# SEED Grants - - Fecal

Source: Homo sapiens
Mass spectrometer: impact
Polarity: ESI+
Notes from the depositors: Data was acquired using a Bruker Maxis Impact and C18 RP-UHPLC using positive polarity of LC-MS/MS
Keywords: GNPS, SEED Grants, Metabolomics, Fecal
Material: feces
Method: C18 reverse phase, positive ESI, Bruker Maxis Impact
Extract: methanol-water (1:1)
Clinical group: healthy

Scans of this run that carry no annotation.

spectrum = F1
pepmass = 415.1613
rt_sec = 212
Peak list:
  [415.1617,7]
  [281.0896,6]
  [264.0822,11]
  [263.0790,100]
  [246.0718,10]
  [245.0686,98]
  [228.0619,3]
  [227.0579,34]
  [209.0472,8]
  [189.0428,5]

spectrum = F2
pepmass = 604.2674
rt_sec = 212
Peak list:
  [433.1716,5]
  [417.1660,4]
  [416.1651,19]
  [415.1616,100]
  [281.0892,4]
  [264.0825,6]
  [263.0790,60]
  [246.0721,3]
  [245.0686,30]
  [227.0582,8]

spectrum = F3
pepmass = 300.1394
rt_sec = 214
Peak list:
  [263.0797,43]
  [245.0688,70]
  [227.0583,30]
  [209.1175,23]
  [193.1576,25]
  [189.0427,19]
  [177.0050,28]
  [158.9976,23]
  [107.0485,100]
  [98.9747,21]

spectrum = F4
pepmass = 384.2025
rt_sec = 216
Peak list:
  [384.2025,100]
  [382.1949,16]
  [381.6967,19]
  [381.1905,10]
  [365.1938,11]
  [249.1005,13]
  [158.9954,10]
  [133.0849,11]
  [107.0483,43]
  [89.0585,9]

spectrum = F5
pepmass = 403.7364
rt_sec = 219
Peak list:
  [381.6948,43]
  [381.1928,75]
  [277.0949,82]
  [251.0799,100]
  [233.0711,54]
  [218.0977,49]
  [207.0528,58]
  [196.0859,62]
  [133.0868,62]
  [89.0591,70]

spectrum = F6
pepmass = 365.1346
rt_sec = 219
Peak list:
  [365.1368,84]
  [363.1776,45]
  [351.2236,61]
  [349.1980,69]
  [321.2147,25]
  [289.0737,33]
  [285.0637,26]
  [265.0732,54]
  [247.0627,29]
  [107.0480,100]

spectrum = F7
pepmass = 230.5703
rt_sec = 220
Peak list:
  [216.0252,10]
  [215.0213,100]
  [197.0112,71]
  [179.0004,42]
  [163.0268,8]
  [160.9900,23]
  [149.0587,22]
  [105.0332,72]
  [95.0483,12]
  [77.0382,8]

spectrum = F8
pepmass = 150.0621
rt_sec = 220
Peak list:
  [150.0615,2]
  [106.0370,9]
  [105.0338,100]
  [96.0516,2]
  [95.0484,26]
  [78.0416,1]
  [77.0380,21]

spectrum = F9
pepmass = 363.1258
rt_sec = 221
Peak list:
  [285.0623,66]
  [267.0527,31]
  [265.0725,25]
  [230.0686,31]
  [215.0207,54]
  [197.0110,50]
  [163.0262,37]
  [149.0587,37]
  [107.0488,48]
  [105.0335,100]

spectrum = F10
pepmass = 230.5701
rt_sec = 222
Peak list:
  [216.0246,10]
  [215.0211,100]
  [197.0107,75]
  [179.0006,47]
  [160.9901,22]
  [149.0586,25]
  [106.0363,8]
  [105.0330,78]
  [95.0481,12]
  [77.0382,9]

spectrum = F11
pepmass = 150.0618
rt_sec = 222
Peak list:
  [150.0622,2]
  [106.0377,9]
  [105.0339,100]
  [96.0516,2]
  [95.0482,28]
  [78.0408,2]
  [77.0380,21]

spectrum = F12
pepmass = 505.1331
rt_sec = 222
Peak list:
  [313.0572,76]
  [296.0507,11]
  [295.0466,84]
  [286.0654,12]
  [285.0623,100]
  [267.0519,62]
  [249.0423,12]
  [215.0212,48]
  [197.0109,29]
  [179.0002,18]

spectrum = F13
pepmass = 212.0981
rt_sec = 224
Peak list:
  [150.0617,6]
  [149.0585,47]
  [106.0360,10]
  [105.0327,100]
  [95.0481,10]
  [77.0380,7]

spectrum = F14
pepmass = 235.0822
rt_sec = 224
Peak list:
  [233.0761,100]
  [215.0201,14]
  [197.0097,14]
  [181.0394,7]
  [178.9989,6]
  [163.0259,9]
  [119.0847,8]
  [105.0333,27]
  [95.0839,8]
  [95.0483,6]

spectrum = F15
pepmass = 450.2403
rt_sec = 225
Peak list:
  [450.2408,100]
  [448.2343,5]
  [447.7330,15]
  [447.2317,26]
  [277.0930,3]
  [251.0787,4]
  [233.0745,6]
  [177.1116,3]
  [133.0850,3]
  [89.0592,4]

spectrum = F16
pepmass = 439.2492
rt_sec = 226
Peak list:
  [437.2459,47]
  [301.0942,12]
  [285.1140,4]
  [247.0842,9]
  [233.0767,100]
  [231.0973,14]
  [181.0471,7]
  [177.1117,5]
  [133.0849,11]
  [89.0592,9]

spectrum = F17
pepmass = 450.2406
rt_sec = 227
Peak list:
  [450.2422,100]
  [448.2401,14]
  [447.2330,33]
  [433.2213,14]
  [301.0940,34]
  [289.1006,19]
  [283.0829,14]
  [233.0748,26]
  [133.0860,17]
  [89.0579,17]

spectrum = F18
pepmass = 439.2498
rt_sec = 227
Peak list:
  [437.2476,100]
  [436.2372,9]
  [319.1017,9]
  [301.0933,32]
  [285.1144,8]
  [283.0836,12]
  [247.0826,7]
  [233.1106,7]
  [233.0773,64]
  [231.0970,16]

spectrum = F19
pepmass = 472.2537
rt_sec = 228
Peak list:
  [472.2537,100]
  [470.2468,6]
  [469.7469,12]
  [469.2455,23]
  [301.0945,4]
  [277.0948,5]
  [265.1397,8]
  [233.0768,7]
  [133.0848,4]
  [89.0591,4]

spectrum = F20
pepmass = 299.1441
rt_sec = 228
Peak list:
  [299.1437,37]
  [297.2148,100]
  [293.1534,29]
  [267.2057,56]
  [257.0647,25]
  [249.1947,36]
  [247.0833,48]
  [235.2153,30]
  [229.0733,25]
  [174.9835,28]

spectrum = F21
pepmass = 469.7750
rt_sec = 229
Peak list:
  [468.2609,35]
  [468.2221,21]
  [467.2560,100]
  [447.2330,12]
  [277.0944,13]
  [275.0790,16]
  [233.0734,12]
  [177.1110,15]
  [133.0858,16]
  [89.0588,19]

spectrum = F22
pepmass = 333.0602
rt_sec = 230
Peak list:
  [333.0611,81]
  [331.2065,45]
  [251.0865,21]
  [247.0836,19]
  [229.0739,16]
  [215.0208,19]
  [209.0681,45]
  [191.0598,33]
  [149.0585,100]
  [105.0330,36]

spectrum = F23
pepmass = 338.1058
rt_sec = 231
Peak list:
  [336.1842,57]
  [335.1822,16]
  [322.2180,20]
  [321.2151,100]
  [293.2181,12]
  [293.1524,23]
  [221.0779,28]
  [215.0222,42]
  [197.0111,26]
  [179.0011,12]

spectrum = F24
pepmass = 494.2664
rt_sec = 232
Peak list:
  [494.2668,100]
  [492.2577,4]
  [491.7598,6]
  [491.2602,11]
  [281.1700,2]
  [267.1558,2]
  [233.0758,2]
  [177.1112,2]
  [133.0852,6]
  [89.0602,2]

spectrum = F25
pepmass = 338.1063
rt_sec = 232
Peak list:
  [336.1838,35]
  [335.1791,12]
  [322.2184,16]
  [321.2149,100]
  [293.2187,10]
  [293.1509,9]
  [258.9597,7]
  [215.0211,20]
  [197.0103,10]
  [178.9987,6]

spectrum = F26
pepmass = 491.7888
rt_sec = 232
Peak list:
  [490.2672,38]
  [489.2603,100]
  [311.0797,22]
  [303.1398,66]
  [293.1525,31]
  [267.1555,25]
  [233.0737,25]
  [161.0544,25]
  [133.0861,31]
  [89.0590,30]

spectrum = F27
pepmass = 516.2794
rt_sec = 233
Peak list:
  [516.2797,100]
  [513.7741,5]
  [513.2701,10]
  [305.1344,3]
  [277.1015,3]
  [211.1671,3]
  [193.1578,3]
  [135.1151,2]
  [133.0862,3]
  [89.0597,2]

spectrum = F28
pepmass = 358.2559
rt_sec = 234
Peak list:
  [358.2567,33]
  [239.1373,34]
  [209.0684,13]
  [197.0132,8]
  [163.0745,14]
  [128.1068,11]
  [123.1152,34]
  [105.0325,11]
  [102.0907,100]
  [101.0222,15]

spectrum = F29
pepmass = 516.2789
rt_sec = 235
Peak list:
  [516.2791,100]
  [514.2371,14]
  [513.2692,12]
  [318.1677,36]
  [305.1346,22]
  [211.1678,21]
  [193.1575,20]
  [175.1476,10]
  [135.1161,14]
  [109.1002,11]

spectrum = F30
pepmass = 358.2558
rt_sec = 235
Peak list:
  [358.2575,42]
  [209.0679,17]
  [163.0751,21]
  [128.1060,14]
  [123.1160,38]
  [107.0473,24]
  [105.0687,14]
  [105.0326,25]
  [102.0904,100]
  [81.0696,15]

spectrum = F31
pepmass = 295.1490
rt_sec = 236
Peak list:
  [295.1492,100]
  [293.1688,8]
  [277.1963,8]
  [276.1937,21]
  [215.0207,29]
  [197.0107,18]
  [178.9999,10]
  [160.9911,8]
  [149.0957,5]
  [107.0475,5]

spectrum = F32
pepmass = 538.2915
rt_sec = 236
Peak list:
  [538.2917,100]
  [536.2873,4]
  [535.7859,6]
  [535.2839,11]
  [477.2425,2]
  [301.0938,2]
  [177.1098,3]
  [144.0755,1]
  [133.0848,4]
  [89.0583,2]

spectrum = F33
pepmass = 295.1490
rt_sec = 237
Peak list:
  [295.1496,100]
  [293.1647,8]
  [277.1960,8]
  [276.1945,35]
  [259.0843,8]
  [248.1976,7]
  [215.0215,19]
  [197.0103,11]
  [107.0480,7]
  [105.0328,6]

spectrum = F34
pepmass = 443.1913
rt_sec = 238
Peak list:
  [443.1941,10]
  [441.2406,8]
  [441.2057,7]
  [295.1034,8]
  [278.0974,12]
  [277.0941,100]
  [260.0872,9]
  [259.0832,75]
  [241.0728,26]
  [233.0760,24]

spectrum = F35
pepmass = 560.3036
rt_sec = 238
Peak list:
  [560.3050,100]
  [558.3021,3]
  [557.7973,5]
  [557.2963,9]
  [337.1019,5]
  [277.0948,3]
  [177.1115,3]
  [144.0757,2]
  [133.0860,3]
  [89.0588,2]

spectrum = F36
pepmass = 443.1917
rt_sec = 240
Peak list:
  [441.2432,27]
  [441.2056,32]
  [440.2323,12]
  [295.1025,15]
  [278.0977,17]
  [277.0946,100]
  [261.1000,27]
  [259.0841,85]
  [241.0740,34]
  [233.0775,66]

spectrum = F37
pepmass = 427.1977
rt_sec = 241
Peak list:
  [425.2470,100]
  [425.2087,39]
  [424.2354,22]
  [407.2423,14]
  [351.2088,13]
  [277.0954,24]
  [261.0979,39]
  [259.0844,25]
  [247.0861,9]
  [243.0922,18]

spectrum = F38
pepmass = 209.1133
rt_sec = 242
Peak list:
  [184.9674,5]
  [174.9828,15]
  [156.9723,8]
  [149.0583,43]
  [109.0644,5]
  [105.0683,8]
  [105.0329,100]
  [95.0480,13]
  [91.0537,5]
  [77.0379,8]

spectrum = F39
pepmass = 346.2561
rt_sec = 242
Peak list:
  [346.2536,79]
  [261.0981,69]
  [243.0887,67]
  [215.0226,54]
  [196.1316,66]
  [173.1169,67]
  [163.0743,69]
  [142.1204,67]
  [109.1009,100]
  [107.0847,60]

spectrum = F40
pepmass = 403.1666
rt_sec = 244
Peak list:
  [403.1691,28]
  [357.1329,31]
  [317.1146,23]
  [249.0258,38]
  [219.0146,35]
  [194.0439,22]
  [185.0396,37]
  [177.0060,26]
  [158.9959,26]
  [107.0482,100]

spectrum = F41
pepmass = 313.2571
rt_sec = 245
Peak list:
  [311.2329,12]
  [311.1811,10]
  [267.2059,13]
  [249.1931,7]
  [245.1040,6]
  [149.0583,100]
  [112.0860,20]
  [107.0488,8]
  [105.0325,31]
  [70.0645,23]

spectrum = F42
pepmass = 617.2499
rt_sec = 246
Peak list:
  [617.2504,100]
  [615.3014,19]
  [615.2343,43]
  [558.0080,8]
  [540.0018,24]
  [477.9814,10]
  [391.1690,7]
  [351.2131,6]
  [337.1025,13]
  [265.1413,6]

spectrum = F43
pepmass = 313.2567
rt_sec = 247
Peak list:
  [311.2365,14]
  [311.1811,7]
  [293.2273,20]
  [150.0607,6]
  [149.0586,100]
  [145.1008,5]
  [112.0854,12]
  [107.0483,8]
  [105.0325,39]
  [70.0647,13]

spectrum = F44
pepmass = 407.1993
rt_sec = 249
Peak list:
  [407.2000,100]
  [405.2207,27]
  [405.1835,33]
  [389.1896,14]
  [293.1335,20]
  [252.1278,10]
  [251.1231,83]
  [237.1569,19]
  [233.1134,11]
  [107.0480,12]

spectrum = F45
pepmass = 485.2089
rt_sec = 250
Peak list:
  [485.2094,100]
  [483.2534,6]
  [483.2150,5]
  [482.2664,2]
  [260.0962,3]
  [251.0937,4]
  [233.0743,2]
  [177.0056,5]
  [158.9944,6]
  [107.0480,13]

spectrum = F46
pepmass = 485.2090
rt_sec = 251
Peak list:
  [485.2087,100]
  [483.2521,13]
  [483.2189,9]
  [482.2548,8]
  [267.1209,3]
  [251.0890,3]
  [247.0857,4]
  [233.0773,3]
  [177.0051,4]
  [107.0481,7]

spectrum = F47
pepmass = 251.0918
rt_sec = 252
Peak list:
  [249.1440,21]
  [247.0838,51]
  [229.0719,22]
  [221.1047,49]
  [219.0870,23]
  [203.0937,34]
  [185.0831,27]
  [116.9863,20]
  [107.0479,100]
  [98.9750,71]

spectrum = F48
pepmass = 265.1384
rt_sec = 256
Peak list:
  [265.1401,79]
  [249.1440,100]
  [245.0650,23]
  [217.0724,22]
  [215.0243,29]
  [207.1797,26]
  [181.1685,29]
  [144.9888,24]
  [131.0834,28]
  [105.0331,28]

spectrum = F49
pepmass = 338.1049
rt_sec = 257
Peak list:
  [338.1057,8]
  [336.2506,6]
  [336.1831,100]
  [335.1793,47]
  [321.2512,5]
  [319.2330,4]
  [285.0645,3]
  [253.0713,4]
  [215.0205,5]
  [197.0109,4]

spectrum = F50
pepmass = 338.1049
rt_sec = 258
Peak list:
  [338.1069,5]
  [336.2508,4]
  [336.1832,100]
  [335.1784,33]
  [321.2465,2]
  [320.2245,2]
  [289.0902,3]
  [271.0839,2]
  [215.0173,2]
  [178.9963,2]

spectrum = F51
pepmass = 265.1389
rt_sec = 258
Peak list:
  [265.1386,100]
  [249.1449,95]
  [215.0198,45]
  [197.0104,44]
  [171.0310,29]
  [162.9994,27]
  [144.9877,36]
  [123.0793,31]
  [109.0634,30]
  [105.0679,29]

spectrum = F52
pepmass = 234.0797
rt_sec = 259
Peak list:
  [215.0213,7]
  [197.0116,6]
  [189.0411,5]
  [142.1208,100]
  [136.0502,71]
  [124.1103,7]
  [107.0836,5]
  [105.0315,13]
  [95.0830,8]
  [86.0596,5]

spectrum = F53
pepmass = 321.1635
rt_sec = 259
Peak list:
  [321.1632,100]
  [319.1930,15]
  [319.1545,19]
  [245.0707,15]
  [203.0674,29]
  [175.0263,14]
  [158.9966,14]
  [137.0589,11]
  [107.0477,40]
  [98.9746,13]

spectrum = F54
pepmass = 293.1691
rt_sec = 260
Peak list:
  [293.1694,43]
  [291.1567,14]
  [278.2280,9]
  [277.2246,100]
  [221.0673,10]
  [215.0205,24]
  [209.1160,11]
  [197.0101,12]
  [125.0573,20]
  [121.0986,9]

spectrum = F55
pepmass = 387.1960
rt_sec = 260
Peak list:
  [385.2551,58]
  [385.2060,100]
  [339.2253,42]
  [255.0867,28]
  [213.1127,29]
  [149.0961,28]
  [125.0955,40]
  [125.0592,37]
  [105.0692,28]
  [105.0304,26]

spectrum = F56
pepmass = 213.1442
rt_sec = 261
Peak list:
  [171.0311,6]
  [166.1224,16]
  [150.0631,7]
  [149.0586,40]
  [110.0580,5]
  [106.0366,7]
  [105.0321,100]
  [95.0473,16]
  [84.9589,5]
  [77.0371,5]

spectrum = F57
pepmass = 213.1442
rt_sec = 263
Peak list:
  [193.0359,7]
  [175.0258,6]
  [149.0587,38]
  [119.0824,5]
  [106.0359,10]
  [105.0675,7]
  [105.0321,100]
  [95.0473,11]
  [84.9591,9]
  [77.0381,10]

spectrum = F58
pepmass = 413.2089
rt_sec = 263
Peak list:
  [413.2098,100]
  [411.2672,10]
  [411.2325,9]
  [411.1924,17]
  [410.2612,6]
  [351.1390,7]
  [291.1161,6]
  [273.0995,4]
  [263.0744,4]
  [149.0950,6]

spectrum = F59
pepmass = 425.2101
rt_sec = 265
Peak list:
  [425.2106,100]
  [423.2292,36]
  [423.1973,32]
  [422.2574,6]
  [422.2185,8]
  [351.2107,6]
  [263.0790,6]
  [261.1081,6]
  [249.0621,5]
  [209.0754,6]

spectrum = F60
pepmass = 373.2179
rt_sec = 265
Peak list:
  [371.1971,12]
  [261.1067,13]
  [215.0219,20]
  [209.2019,15]
  [209.1151,13]
  [149.0583,100]
  [125.0951,14]
  [105.0319,13]
  [97.0993,16]
  [95.0851,13]
